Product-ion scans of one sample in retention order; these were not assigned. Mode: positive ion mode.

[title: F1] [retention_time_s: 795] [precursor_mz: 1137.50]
| m/z | RA |
| ----- | ----- |
| 575.2598 | 42 |
| 603.2543 | 37 |
| 617.2657 | 18 |
| 655.1877 | 27 |
| 665.1692 | 23 |
| 683.1813 | 100 |
| 684.1846 | 25 |
| 697.1981 | 46 |
| 717.3356 | 33 |
| 797.2595 | 52 |
| 798.2607 | 20 |
| 811.2750 | 23 |
| 893.3177 | 32 |
| 910.3429 | 19 |

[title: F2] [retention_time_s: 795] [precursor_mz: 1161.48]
| m/z | RA |
| ----- | ----- |
| 95.9661 | 1 |
| 100.8625 | 1 |
| 102.0361 | 1 |
| 187.1812 | 1 |
| 317.7860 | 1 |
| 324.7346 | 1 |
| 840.1349 | 1 |
| 943.5405 | 1 |
| 1046.4198 | 1 |
| 1159.4763 | 13 |
| 1161.4781 | 100 |

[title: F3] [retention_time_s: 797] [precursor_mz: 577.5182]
| m/z | RA |
| ----- | ----- |
| 57.0707 | 23 |
| 69.0705 | 23 |
| 71.0863 | 32 |
| 73.0290 | 100 |
| 81.0705 | 24 |
| 83.0859 | 41 |
| 86.0969 | 26 |
| 89.0601 | 22 |
| 92.0991 | 19 |
| 95.0858 | 40 |
| 97.1016 | 26 |
| 109.1015 | 30 |
| 265.2506 | 12 |
| 577.5203 | 42 |

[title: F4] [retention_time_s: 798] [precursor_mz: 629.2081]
| m/z | RA |
| ----- | ----- |
| 173.0706 | 14 |
| 539.2563 | 34 |
| 539.7594 | 17 |
| 551.7235 | 14 |
| 552.2229 | 30 |
| 552.7277 | 16 |
| 571.2125 | 19 |
| 574.2466 | 18 |
| 574.7485 | 20 |
| 579.2204 | 56 |
| 579.7229 | 42 |
| 580.2194 | 100 |
| 580.7219 | 57 |
| 581.2209 | 22 |

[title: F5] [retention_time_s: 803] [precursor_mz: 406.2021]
| m/z | RA |
| ----- | ----- |
| 73.0289 | 5 |
| 195.0916 | 5 |
| 212.1179 | 100 |
| 213.1209 | 11 |
| 313.1444 | 8 |
| 406.2015 | 22 |

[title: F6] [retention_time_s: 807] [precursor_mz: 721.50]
| m/z | RA |
| ----- | ----- |
| 109.1011 | 6 |
| 117.0910 | 5 |
| 133.0858 | 34 |
| 177.1117 | 5 |
| 224.0502 | 4 |
| 239.2371 | 5 |
| 549.4877 | 100 |
| 550.4911 | 54 |
| 564.5088 | 6 |
| 565.5082 | 18 |
| 579.5286 | 8 |

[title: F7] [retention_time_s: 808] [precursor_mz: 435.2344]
| m/z | RA |
| ----- | ----- |
| 92.0994 | 3 |
| 379.1720 | 19 |
| 380.1751 | 4 |
| 435.2345 | 100 |

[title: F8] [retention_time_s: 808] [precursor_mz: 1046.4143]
| m/z | RA |
| ----- | ----- |
| 75.9359 | 2 |
| 184.9704 | 3 |
| 628.6610 | 4 |
| 633.5146 | 3 |
| 974.4703 | 3 |
| 1044.4055 | 11 |
| 1046.4122 | 100 |

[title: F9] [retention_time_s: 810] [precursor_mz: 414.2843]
| m/z | RA |
| ----- | ----- |
| 119.0703 | 5 |
| 149.0595 | 8 |
| 219.1740 | 9 |
| 267.1222 | 100 |
| 268.1254 | 16 |
| 285.1326 | 58 |
| 286.1360 | 10 |
| 323.1846 | 24 |
| 324.1881 | 5 |
| 341.1953 | 5 |

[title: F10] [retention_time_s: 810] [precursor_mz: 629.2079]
| m/z | RA |
| ----- | ----- |
| 173.0708 | 13 |
| 539.2574 | 34 |
| 539.7582 | 17 |
| 551.7253 | 16 |
| 552.2244 | 34 |
| 552.7261 | 18 |
| 571.2139 | 14 |
| 574.2480 | 21 |
| 574.7494 | 19 |
| 579.2209 | 58 |
| 579.7216 | 41 |
| 580.2198 | 100 |
| 580.7208 | 60 |
| 581.2209 | 29 |

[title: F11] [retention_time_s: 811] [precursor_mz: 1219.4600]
| m/z | RA |
| ----- | ----- |
| 214.1547 | 17 |
| 221.1283 | 24 |
| 280.1302 | 64 |
| 308.1252 | 100 |
| 379.1996 | 15 |
| 399.2020 | 19 |
| 407.1938 | 40 |
| 571.2665 | 23 |
| 589.2758 | 27 |
| 590.2794 | 16 |
| 617.2714 | 18 |
| 681.1851 | 22 |
| 699.1954 | 34 |
| 731.3505 | 16 |

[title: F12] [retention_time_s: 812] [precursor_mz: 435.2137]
| m/z | RA |
| ----- | ----- |
| 183.0638 | 33 |
| 207.9995 | 8 |
| 245.1905 | 10 |
| 298.0303 | 10 |
| 379.1725 | 100 |
| 380.1770 | 10 |

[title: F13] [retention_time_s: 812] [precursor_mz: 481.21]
| m/z | RA |
| ----- | ----- |
| 184.0732 | 46 |
| 335.1528 | 4 |
| 341.2681 | 100 |
| 435.2049 | 24 |
| 436.2083 | 7 |
| 481.2086 | 4 |

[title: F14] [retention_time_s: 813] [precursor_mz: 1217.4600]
| m/z | RA |
| ----- | ----- |
| 280.1302 | 53 |
| 308.1249 | 100 |
| 407.1933 | 78 |
| 571.2673 | 25 |
| 589.2765 | 32 |
| 617.2704 | 30 |
| 651.1921 | 27 |
| 669.2008 | 23 |
| 679.1867 | 73 |
| 680.1893 | 20 |
| 697.1959 | 81 |
| 698.1960 | 26 |
| 731.3515 | 38 |
| 811.2757 | 47 |

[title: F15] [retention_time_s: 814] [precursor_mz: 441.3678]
| m/z | RA |
| ----- | ----- |
| 70.0658 | 14 |
| 115.0868 | 100 |
| 116.0708 | 6 |
| 116.0901 | 5 |
| 285.2418 | 13 |
| 286.2447 | 4 |
| 405.3466 | 8 |
| 423.3575 | 5 |

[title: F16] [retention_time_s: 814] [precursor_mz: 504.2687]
| m/z | RA |
| ----- | ----- |
| 120.9661 | 7 |
| 135.1165 | 5 |
| 164.0081 | 8 |
| 184.0731 | 8 |
| 215.1793 | 9 |
| 233.1893 | 7 |
| 341.2677 | 31 |
| 342.2720 | 6 |
| 363.2498 | 26 |
| 364.2518 | 6 |
| 419.2397 | 12 |
| 461.2265 | 100 |
| 462.2298 | 24 |
| 504.2662 | 8 |

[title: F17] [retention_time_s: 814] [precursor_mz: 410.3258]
| m/z | RA |
| ----- | ----- |
| 60.0815 | 17 |
| 69.0705 | 4 |
| 83.0860 | 5 |
| 85.0289 | 97 |
| 95.0859 | 6 |
| 109.1013 | 5 |
| 157.0496 | 5 |
| 184.0731 | 19 |
| 231.2104 | 5 |
| 410.3256 | 100 |

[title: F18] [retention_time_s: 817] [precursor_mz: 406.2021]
| m/z | RA |
| ----- | ----- |
| 195.0913 | 5 |
| 212.1179 | 100 |
| 213.1213 | 17 |
| 313.1441 | 6 |
| 406.2021 | 27 |

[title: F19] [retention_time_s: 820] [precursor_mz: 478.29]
| m/z | RA |
| ----- | ----- |
| 184.0732 | 6 |
| 323.2574 | 100 |
| 324.2607 | 26 |
| 336.2607 | 6 |
| 423.3776 | 8 |
| 461.4286 | 10 |

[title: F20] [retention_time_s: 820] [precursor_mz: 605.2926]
| m/z | RA |
| ----- | ----- |
| 69.9426 | 6 |
| 92.1061 | 27 |
| 190.9614 | 6 |
| 379.1794 | 7 |
| 466.6638 | 7 |
| 472.5197 | 7 |
| 605.2928 | 100 |

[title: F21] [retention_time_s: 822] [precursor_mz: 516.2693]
| m/z | RA |
| ----- | ----- |
| 104.1071 | 4 |
| 164.0080 | 6 |
| 184.0731 | 15 |
| 247.2057 | 5 |
| 321.2411 | 7 |
| 375.2500 | 29 |
| 376.2523 | 6 |
| 393.2601 | 5 |
| 473.2266 | 100 |
| 474.2298 | 26 |
| 516.2693 | 7 |

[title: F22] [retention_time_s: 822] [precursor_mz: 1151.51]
| m/z | RA |
| ----- | ----- |
| 399.2011 | 11 |
| 417.2140 | 20 |
| 589.2747 | 44 |
| 617.2742 | 31 |
| 669.2027 | 29 |
| 679.1865 | 23 |
| 697.1980 | 100 |
| 698.2035 | 28 |
| 731.3514 | 27 |
| 811.2792 | 47 |
| 812.2852 | 23 |
| 839.2676 | 12 |
| 849.3991 | 12 |
| 907.3340 | 21 |

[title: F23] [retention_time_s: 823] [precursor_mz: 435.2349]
| m/z | RA |
| ----- | ----- |
| 57.9724 | 1 |
| 80.9484 | 2 |
| 95.0859 | 2 |
| 126.8850 | 1 |
| 379.1714 | 18 |
| 380.1761 | 2 |
| 435.2346 | 100 |

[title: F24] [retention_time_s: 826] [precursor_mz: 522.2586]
| m/z | RA |
| ----- | ----- |
| 93.0705 | 5 |
| 120.9663 | 83 |
| 145.9974 | 11 |
| 164.0081 | 100 |
| 184.0734 | 6 |
| 195.0027 | 5 |
| 359.2575 | 39 |
| 360.2611 | 10 |
| 381.2393 | 78 |
| 382.2424 | 20 |
| 399.2477 | 5 |
| 479.2166 | 71 |
| 480.2196 | 21 |
| 522.2599 | 6 |

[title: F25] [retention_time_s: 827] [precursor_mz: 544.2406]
| m/z | RA |
| ----- | ----- |
| 80.9486 | 3 |
| 92.0993 | 12 |
| 167.9796 | 52 |
| 185.9908 | 17 |
| 308.1690 | 3 |
| 483.1903 | 31 |
| 484.1908 | 11 |
| 501.1976 | 11 |
| 544.2401 | 100 |

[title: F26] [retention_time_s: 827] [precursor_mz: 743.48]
| m/z | RA |
| ----- | ----- |
| 113.0596 | 4 |
| 117.0915 | 5 |
| 133.0864 | 22 |
| 173.0258 | 4 |
| 177.1127 | 7 |
| 195.0027 | 100 |
| 544.2325 | 5 |
| 549.4894 | 20 |
| 554.4181 | 4 |
| 571.4672 | 6 |
| 603.5338 | 7 |

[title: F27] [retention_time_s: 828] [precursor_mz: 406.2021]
| m/z | RA |
| ----- | ----- |
| 195.0916 | 4 |
| 212.1179 | 100 |
| 213.1213 | 13 |
| 313.1456 | 7 |
| 406.2024 | 24 |

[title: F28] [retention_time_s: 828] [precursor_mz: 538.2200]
| m/z | RA |
| ----- | ----- |
| 101.0475 | 5 |
| 104.1072 | 6 |
| 184.0720 | 7 |
| 185.8267 | 7 |
| 208.8412 | 6 |
| 209.7770 | 6 |
| 250.7956 | 6 |
| 300.0606 | 5 |
| 341.1773 | 12 |
| 425.2157 | 6 |
| 477.1687 | 100 |
| 478.1762 | 24 |

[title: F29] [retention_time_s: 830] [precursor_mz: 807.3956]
| m/z | RA |
| ----- | ----- |
| 120.0808 | 56 |
| 150.0582 | 37 |
| 263.1417 | 81 |
| 284.1969 | 27 |
| 302.1526 | 55 |
| 492.2624 | 28 |
| 520.2571 | 26 |
| 592.2515 | 42 |
| 705.3342 | 76 |
| 706.3359 | 29 |
| 715.3182 | 95 |
| 716.3212 | 40 |
| 733.3293 | 100 |
| 734.3311 | 43 |

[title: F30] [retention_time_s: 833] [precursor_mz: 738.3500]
| m/z | RA |
| ----- | ----- |
| 155.0700 | 24 |
| 164.0081 | 5 |
| 169.0858 | 6 |
| 173.0805 | 4 |
| 549.4871 | 100 |
| 550.4905 | 35 |
| 597.4848 | 5 |

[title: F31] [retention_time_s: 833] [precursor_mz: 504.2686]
| m/z | RA |
| ----- | ----- |
| 73.0292 | 5 |
| 80.9483 | 5 |
| 87.0446 | 4 |
| 92.0994 | 5 |
| 121.0682 | 6 |
| 184.0730 | 10 |
| 363.2516 | 4 |
| 443.2163 | 15 |
| 461.2262 | 100 |
| 462.2295 | 19 |

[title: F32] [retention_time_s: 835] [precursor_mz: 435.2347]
| m/z | RA |
| ----- | ----- |
| 80.9484 | 4 |
| 83.0324 | 3 |
| 92.0990 | 11 |
| 107.9674 | 4 |
| 109.9297 | 3 |
| 175.9043 | 3 |
| 191.1844 | 3 |
| 269.8284 | 3 |
| 298.1259 | 3 |
| 311.2579 | 6 |
| 424.0218 | 3 |
| 435.2346 | 100 |

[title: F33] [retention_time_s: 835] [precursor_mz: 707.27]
| m/z | RA |
| ----- | ----- |
| 133.0860 | 20 |
| 177.1125 | 8 |
| 237.0100 | 19 |
| 299.2590 | 7 |
| 329.0587 | 5 |
| 391.0115 | 13 |
| 409.0234 | 100 |
| 410.0280 | 10 |

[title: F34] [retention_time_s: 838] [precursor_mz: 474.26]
| m/z | RA |
| ----- | ----- |
| 120.9684 | 46 |
| 146.0000 | 5 |
| 164.0106 | 80 |
| 311.2575 | 70 |
| 312.2608 | 17 |
| 333.2395 | 9 |
| 431.2162 | 100 |
| 432.2195 | 23 |
| 474.2572 | 22 |

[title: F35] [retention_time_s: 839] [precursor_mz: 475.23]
| m/z | RA |
| ----- | ----- |
| 120.9662 | 29 |
| 145.9976 | 3 |
| 164.0081 | 43 |
| 168.0783 | 15 |
| 311.2575 | 39 |
| 312.2607 | 10 |
| 333.2398 | 6 |
| 431.2162 | 50 |
| 432.2192 | 14 |
| 433.2223 | 3 |
| 475.2288 | 100 |

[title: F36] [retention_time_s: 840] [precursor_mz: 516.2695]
| m/z | RA |
| ----- | ----- |
| 69.0455 | 11 |
| 104.1076 | 4 |
| 184.0730 | 25 |
| 429.2581 | 5 |
| 455.2164 | 15 |
| 456.2214 | 9 |
| 473.2268 | 100 |
| 474.2303 | 26 |

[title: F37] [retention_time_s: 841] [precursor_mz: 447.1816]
| m/z | RA |
| ----- | ----- |
| 57.9707 | 2 |
| 85.0290 | 3 |
| 153.1557 | 2 |
| 172.9522 | 9 |
| 190.9630 | 3 |
| 191.1092 | 3 |
| 199.1811 | 2 |
| 210.9674 | 4 |
| 228.9780 | 12 |
| 281.8578 | 3 |
| 311.1886 | 3 |
| 346.0369 | 3 |
| 429.1690 | 12 |
| 447.1813 | 100 |

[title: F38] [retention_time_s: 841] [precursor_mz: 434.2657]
| m/z | RA |
| ----- | ----- |
| 258.1140 | 53 |
| 261.8661 | 56 |
| 317.1708 | 100 |
| 377.8490 | 60 |

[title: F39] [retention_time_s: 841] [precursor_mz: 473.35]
| m/z | RA |
| ----- | ----- |
| 120.9662 | 44 |
| 145.9976 | 4 |
| 164.0081 | 71 |
| 311.2575 | 71 |
| 333.2398 | 10 |
| 431.2164 | 100 |
| 473.3456 | 5 |

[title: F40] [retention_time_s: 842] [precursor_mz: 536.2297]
| m/z | RA |
| ----- | ----- |
| 184.0733 | 14 |
| 429.1694 | 15 |
| 447.1810 | 100 |
| 448.1831 | 23 |
| 490.2253 | 13 |

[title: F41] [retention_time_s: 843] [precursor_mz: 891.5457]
| m/z | RA |
| ----- | ----- |
| 299.2574 | 97 |
| 300.2609 | 17 |
| 311.2574 | 100 |
| 312.2612 | 18 |

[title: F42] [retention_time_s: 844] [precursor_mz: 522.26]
| m/z | RA |
| ----- | ----- |
| 92.1067 | 28 |
| 104.1072 | 56 |
| 184.0730 | 17 |
| 461.2027 | 13 |
| 479.2138 | 100 |
| 480.2223 | 18 |
| 520.3809 | 15 |

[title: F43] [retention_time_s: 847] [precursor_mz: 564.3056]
| m/z | RA |
| ----- | ----- |
| 86.0970 | 25 |
| 146.9816 | 100 |
| 311.2570 | 4 |
| 359.2579 | 15 |
| 381.2395 | 37 |
| 382.2435 | 9 |
| 505.2319 | 40 |
| 506.2361 | 11 |

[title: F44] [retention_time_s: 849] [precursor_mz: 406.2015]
| m/z | RA |
| ----- | ----- |
| 73.0292 | 4 |
| 195.0929 | 5 |
| 212.1179 | 100 |
| 213.1210 | 13 |
| 313.1451 | 8 |
| 406.2016 | 25 |

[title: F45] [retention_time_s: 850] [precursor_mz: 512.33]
| m/z | RA |
| ----- | ----- |
| 104.1076 | 9 |
| 184.0732 | 100 |
| 339.2888 | 48 |
| 340.2924 | 17 |

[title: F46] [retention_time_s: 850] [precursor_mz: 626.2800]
| m/z | RA |
| ----- | ----- |
| 104.1073 | 100 |
| 105.1114 | 4 |
| 240.1005 | 5 |
| 341.1775 | 43 |
| 342.1829 | 11 |
| 461.1779 | 6 |
| 477.1714 | 17 |
| 484.2395 | 24 |
| 506.2356 | 4 |
| 521.1979 | 10 |
| 524.2456 | 31 |
| 525.2495 | 12 |
| 580.2714 | 32 |
| 581.2778 | 14 |

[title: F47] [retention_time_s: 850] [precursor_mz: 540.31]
| m/z | RA |
| ----- | ----- |
| 86.0970 | 7 |
| 146.9816 | 18 |
| 184.0731 | 100 |
| 213.9557 | 5 |
| 269.9821 | 7 |
| 299.2581 | 4 |
| 335.2577 | 5 |
| 357.2392 | 5 |
| 481.2320 | 15 |
| 482.2354 | 5 |

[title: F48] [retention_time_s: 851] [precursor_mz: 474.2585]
| m/z | RA |
| ----- | ----- |
| 120.9662 | 79 |
| 164.0082 | 86 |
| 166.0627 | 96 |
| 184.0732 | 13 |
| 240.0996 | 4 |
| 311.2577 | 100 |
| 312.2602 | 25 |
| 333.2389 | 7 |
| 431.2158 | 90 |
| 432.2182 | 6 |
| 433.2095 | 7 |
| 474.2589 | 4 |

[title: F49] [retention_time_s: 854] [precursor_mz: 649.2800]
| m/z | RA |
| ----- | ----- |
| 92.1060 | 8 |
| 102.0675 | 5 |
| 117.0913 | 5 |
| 133.0857 | 24 |
| 146.9816 | 23 |
| 177.1126 | 6 |
| 254.7898 | 4 |
| 359.2592 | 5 |
| 381.2389 | 23 |
| 505.2305 | 100 |
| 506.2338 | 34 |
| 564.3066 | 68 |
| 565.3088 | 20 |

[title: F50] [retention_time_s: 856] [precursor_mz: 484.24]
| m/z | RA |
| ----- | ----- |
| 58.0662 | 7 |
| 117.0549 | 9 |
| 167.9802 | 7 |
| 184.0730 | 12 |
| 185.0757 | 6 |
| 311.2588 | 9 |
| 313.2729 | 100 |
| 329.2686 | 8 |
| 484.2392 | 18 |

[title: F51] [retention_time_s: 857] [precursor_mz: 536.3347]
| m/z | RA |
| ----- | ----- |
| 184.0732 | 100 |
| 447.1812 | 22 |

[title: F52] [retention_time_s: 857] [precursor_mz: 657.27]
| m/z | RA |
| ----- | ----- |
| 92.0994 | 3 |
| 133.0859 | 13 |
| 177.1121 | 8 |
| 255.8873 | 2 |
| 281.0993 | 3 |
| 381.1544 | 18 |
| 385.1484 | 12 |
| 389.7040 | 3 |
| 467.1891 | 11 |
| 471.1834 | 11 |
| 491.1982 | 2 |
| 553.2296 | 10 |
| 557.2202 | 4 |
| 657.2722 | 100 |

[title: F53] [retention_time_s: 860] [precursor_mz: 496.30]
| m/z | RA |
| ----- | ----- |
| 83.0861 | 4 |
| 167.9795 | 5 |
| 184.0731 | 9 |
| 355.2837 | 100 |
| 356.2869 | 26 |
| 435.1881 | 18 |

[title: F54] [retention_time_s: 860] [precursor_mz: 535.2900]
| m/z | RA |
| ----- | ----- |
| 92.1062 | 6 |
| 104.1071 | 15 |
| 184.0730 | 100 |
| 429.1698 | 7 |
| 447.1811 | 49 |
| 490.2232 | 6 |
| 535.2869 | 77 |

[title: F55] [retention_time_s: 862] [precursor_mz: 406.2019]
| m/z | RA |
| ----- | ----- |
| 212.1179 | 100 |
| 213.1213 | 15 |
| 313.1459 | 6 |
| 406.2014 | 22 |

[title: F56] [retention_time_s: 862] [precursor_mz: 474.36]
| m/z | RA |
| ----- | ----- |
| 81.0703 | 4 |
| 85.0288 | 18 |
| 95.0857 | 4 |
| 120.9662 | 7 |
| 164.0083 | 8 |
| 311.2579 | 8 |
| 413.2061 | 18 |
| 431.2159 | 100 |
| 432.2192 | 19 |
| 474.3565 | 58 |

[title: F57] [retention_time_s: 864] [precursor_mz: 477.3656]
| m/z | RA |
| ----- | ----- |
| 104.1071 | 19 |
| 137.0684 | 100 |
| 168.0783 | 11 |
| 184.0732 | 49 |
| 323.2579 | 10 |
| 435.1796 | 13 |
| 459.3549 | 9 |
| 460.3439 | 11 |
| 477.3660 | 100 |

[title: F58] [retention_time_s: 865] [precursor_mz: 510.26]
| m/z | RA |
| ----- | ----- |
| 155.0101 | 8 |
| 181.9951 | 48 |
| 184.0730 | 13 |
| 185.0771 | 7 |
| 186.0778 | 9 |
| 339.2888 | 100 |
| 435.1855 | 6 |
| 453.1985 | 16 |
| 475.2766 | 8 |
| 510.2563 | 31 |

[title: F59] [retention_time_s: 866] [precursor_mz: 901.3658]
| m/z | RA |
| ----- | ----- |
| 281.0991 | 39 |
| 299.1096 | 10 |
| 367.1364 | 37 |
| 385.1484 | 10 |
| 453.1720 | 45 |
| 454.1750 | 9 |
| 471.1853 | 23 |
| 539.2070 | 43 |
| 540.2123 | 18 |
| 557.2182 | 18 |
| 625.2433 | 28 |
| 643.2560 | 10 |
| 711.2879 | 21 |
| 901.3646 | 100 |

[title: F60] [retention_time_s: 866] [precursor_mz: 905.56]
| m/z | RA |
| ----- | ----- |
| 89.0603 | 5 |
| 92.0997 | 14 |
| 156.0417 | 5 |
| 168.2161 | 4 |
| 192.0640 | 5 |
| 299.2590 | 6 |
| 311.2574 | 100 |
| 312.2606 | 10 |
| 455.9992 | 6 |
| 506.2464 | 5 |

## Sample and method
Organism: Theonella swinhoei
Mass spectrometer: Q Exactive
Preparation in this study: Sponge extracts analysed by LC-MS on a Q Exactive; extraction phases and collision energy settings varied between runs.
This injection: material: sponge tissue
Title: Theonella swinhoei (white chemotype)
